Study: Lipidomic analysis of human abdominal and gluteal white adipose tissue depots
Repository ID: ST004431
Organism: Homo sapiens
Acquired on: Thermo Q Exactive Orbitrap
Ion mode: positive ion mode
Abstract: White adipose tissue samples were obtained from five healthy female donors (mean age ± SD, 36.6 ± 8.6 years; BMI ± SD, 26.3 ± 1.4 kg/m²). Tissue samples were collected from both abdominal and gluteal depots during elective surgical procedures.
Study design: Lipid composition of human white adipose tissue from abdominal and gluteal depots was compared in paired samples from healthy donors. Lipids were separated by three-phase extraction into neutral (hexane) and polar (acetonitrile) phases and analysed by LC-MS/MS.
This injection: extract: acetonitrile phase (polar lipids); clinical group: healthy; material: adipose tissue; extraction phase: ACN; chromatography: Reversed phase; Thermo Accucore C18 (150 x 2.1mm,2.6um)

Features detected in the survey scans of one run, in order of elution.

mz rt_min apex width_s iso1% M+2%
255.1596 11.50 8.0e4 102 - -
944.5594 11.54 5.0e5 19 50 -
880.5063 11.54 4.1e5 13 55 -
706.5731 11.54 2.7e5 19 40 -
365.2778 11.54 2.5e5 137 - -
550.6296 11.54 1.9e5 35 - -
781.0867 11.54 1.9e5 11 - -
1012.5433 11.54 1.6e5 19 59 -
906.5521 11.54 1.5e5 13 - -
281.2481 11.54 1.5e5 1749 - -
627.5369 11.54 1.3e5 11 - -
488.3593 11.54 8.0e4 24 - -
371.3276 11.54 7.5e4 578 - -
776.6088 11.59 5.5e5 19 - -
257.0999 11.59 9.0e4 43 - -
686.5587 11.63 1.7e5 29 - -
839.6331 11.63 1.0e5 16 - -
277.2167 11.63 7.2e4 50 - -
663.4965 11.67 3.3e5 13 46 -
658.5422 11.67 2.6e5 11 - -
908.2387 11.67 1.5e5 21 - -
459.3032 11.67 6.7e4 113 - -
774.5456 11.72 3.7e5 16 51 -
745.6242 11.72 2.1e5 11 - -
306.8524 11.72 7.5e4 135 - -
312.2537 11.72 7.3e4 121 - -
591.4614 11.76 1.6e5 13 - -
796.5262 11.76 1.6e5 16 - -
385.2106 11.76 1.5e5 377 - -
294.2410 11.76 1.1e5 124 - -
263.2374 11.76 7.2e4 32 - -
856.5076 11.81 2.7e5 13 50 -
924.4932 11.81 1.3e5 11 - -
389.2547 11.81 9.0e4 40 - -
802.6220 11.81 8.7e4 13 - -
844.6075 11.85 3.4e5 16 65 -
772.5430 11.85 1.6e5 34 56 -
923.6954 11.85 1.0e5 18 - -
816.5914 11.89 5.8e5 19 58 -
834.5604 11.89 3.8e5 21 48 -
797.6556 11.89 2.0e5 32 - -
700.5753 11.89 1.1e5 37 - -
408.2310 11.89 1.1e5 313 - -
615.4885 11.89 8.1e4 24 - -
328.2487 11.89 7.9e4 1084 - -
710.5233 11.89 7.6e4 13 - -
681.9955 11.89 6.9e4 19 - -
317.1153 11.89 6.6e4 24 - -
575.4925 11.94 3.2e5 13 - -
744.5216 11.94 2.6e5 19 48 -
822.6368 11.94 2.5e5 40 49 -
902.5492 11.94 1.3e5 16 - -
568.5792 11.94 1.3e5 11 - -
259.1909 11.94 8.4e4 18 - -
282.2797 11.94 8.1e4 24 - -
270.2796 11.94 7.2e4 34 - -
824.6170 11.98 2.9e5 19 56 -
640.3942 11.98 9.0e4 11 81 -
777.6159 11.98 8.8e4 19 - -
424.8975 11.98 8.4e4 32 - -
692.8337 11.98 8.0e4 16 - -
308.2801 11.98 7.0e4 11 - -
363.3109 11.98 6.1e4 19 - -
733.6233 12.03 5.2e5 19 43 -
400.1823 12.03 9.2e4 240 - -
426.8425 12.03 7.9e4 26 - -
493.1228 12.03 7.8e4 29 - -
358.8545 12.03 7.5e4 32 - -
573.8504 12.03 7.5e4 16 - -
505.3911 12.03 7.3e4 13 - -
794.5735 12.07 1.8e5 11 - -
714.4712 12.07 1.1e5 390 - -
651.8672 12.07 8.2e4 16 - -
593.9444 12.07 7.3e4 26 - -
818.5945 12.12 5.6e5 19 64 -
670.5644 12.12 1.7e5 40 45 -
792.5535 12.12 1.6e5 13 - -
840.5728 12.12 1.4e5 13 - -
660.5578 12.12 1.3e5 13 - -
360.1512 12.12 7.1e4 19 - -
464.3751 12.16 1.3e5 213 - -
339.2898 12.16 1.0e5 1251 - -
375.3227 12.16 6.8e4 219 - -
584.5264 12.20 4.1e5 13 47 -
744.1718 12.20 3.6e5 16 74 49
814.4963 12.20 2.8e5 11 - -
854.4815 12.20 1.4e5 11 - -
537.3570 12.20 1.4e5 161 - -
881.5024 12.20 1.4e5 11 - -
352.2467 12.20 1.3e5 468 - -
550.4181 12.20 1.2e5 113 - -
696.6516 12.20 1.1e5 11 - -
836.5766 12.20 1.1e5 11 - -
696.5802 12.20 9.6e4 32 - -
637.9705 12.20 6.9e4 19 - -
257.1000 12.20 6.6e4 97 - -
563.4661 12.25 5.0e5 11 32 -
864.5109 12.25 4.6e5 11 47 -
932.4980 12.25 2.3e5 11 50 -
800.5595 12.25 2.3e5 16 - -
453.4427 12.25 2.0e5 11 - -
781.5932 12.25 1.8e5 30 - -
860.5761 12.25 1.2e5 11 - -
553.3917 12.25 9.8e4 89 - -
647.3852 12.25 7.4e4 32 - -
772.5446 12.29 1.2e5 11 - -
372.1368 12.29 9.9e4 479 - -
330.2645 12.29 7.1e4 495 - -
257.1904 12.29 6.6e4 38 - -
676.5244 12.34 1.2e5 32 - -
261.0930 12.34 7.3e4 67 - -
322.1866 12.34 6.4e4 27 - -
636.5582 12.38 5.8e5 13 45 -
641.5133 12.38 5.1e5 13 41 -
424.8982 12.38 9.9e4 345 - -
640.3941 12.43 7.8e4 49 - -
317.1156 12.43 6.7e4 14 - -
796.5862 12.47 3.6e5 14 60 -
732.5915 12.47 2.9e5 22 45 -
358.2018 12.47 2.4e5 589 29 -
626.5375 12.47 2.4e5 27 38 -
816.6416 12.47 2.3e5 49 - -
392.2662 12.47 1.4e5 156 - -
574.5418 12.47 1.3e5 11 - -
439.3159 12.47 1.0e5 404 - -
414.1839 12.47 8.4e4 479 - -
457.2745 12.47 7.2e4 163 - -
424.2034 12.47 6.6e4 35 - -
492.8856 12.47 6.2e4 27 - -
600.5213 12.52 5.2e5 30 38 -
605.4769 12.52 4.6e5 27 40 -
631.4927 12.52 2.2e5 22 47 -
621.4516 12.52 1.3e5 22 - -
324.2176 12.52 1.2e5 551 - -
939.7640 12.56 4.8e5 11 61 -
840.5112 12.56 2.6e5 14 - -
784.6242 12.56 9.8e4 41 - -
507.1391 12.56 6.3e4 16 - -
716.5605 12.61 5.9e5 19 - -
738.5430 12.61 1.1e5 30 - -
901.6386 12.61 9.0e4 16 - -
358.1513 12.61 6.1e4 33 - -
409.2726 12.61 5.8e4 30 - -
370.2956 12.61 5.7e4 27 - -
968.7115 12.65 5.0e5 16 57 -
615.9585 12.65 8.6e4 100 - -
300.2175 12.65 6.5e4 30 - -
878.5875 12.70 5.5e5 22 53 19
772.5871 12.70 1.8e5 16 60 -
946.5755 12.70 1.7e5 16 - -
826.5735 12.70 1.4e5 16 - -
895.5779 12.70 1.4e5 19 - -
868.5571 12.70 1.3e5 16 - -
637.4694 12.70 1.1e5 323 - -
690.5406 12.70 8.9e4 49 - -
356.9104 12.70 8.9e4 302 - -
526.3623 12.70 7.5e4 30 - -
389.2552 12.70 6.6e4 27 - -
279.1805 12.70 6.3e4 24 - -
788.6771 12.74 1.9e5 14 - -
551.5524 12.74 1.6e5 11 - -
982.2586 12.74 1.4e5 22 - -
1014.5620 12.74 8.2e4 11 - -
684.5790 12.79 9.6e4 46 - -
776.5576 12.84 2.5e5 14 55 -
689.5347 12.84 1.3e5 62 - -
798.5399 12.84 1.2e5 14 - -
483.3429 12.84 7.9e4 275 - -
411.1201 12.84 6.4e4 92 - -
453.8621 12.84 6.2e4 11 - -
341.2330 12.84 5.8e4 43 - -
255.1960 12.88 5.2e4 19 - -
807.5673 12.92 2.2e5 14 - -
609.5949 12.92 1.3e5 11 - -
483.9826 12.92 8.7e4 294 - -
277.2169 12.92 6.7e4 57 - -
815.6365 12.97 5.3e5 52 - -
717.5651 12.97 3.3e5 19 - -
944.7084 12.97 2.6e5 27 58 -
849.6089 12.97 2.2e5 16 - -
858.5227 12.97 1.8e5 13 - -
738.6240 12.97 8.7e4 16 - -
917.5972 12.97 8.2e4 11 - -
851.7900 12.97 7.2e4 35 - -
799.6386 12.97 7.1e4 22 - -
360.1513 12.97 6.4e4 348 - -
728.5180 13.01 2.5e5 396 - -
875.6248 13.01 1.7e5 19 - -
712.6107 13.01 1.0e5 95 - -
432.2817 13.01 8.4e4 1164 - -
374.0640 13.01 6.0e4 46 - -
619.4923 13.06 1.4e5 16 - -
253.1804 13.06 5.7e4 16 - -
714.5895 13.11 1.8e5 16 - -
614.5362 13.11 1.5e5 27 - -
475.4159 13.15 4.2e5 16 32 -
776.6175 13.15 1.8e5 22 59 -
419.3528 13.15 1.6e5 11 - -
531.4781 13.15 1.3e5 11 - -
562.5211 13.15 1.1e5 11 - -
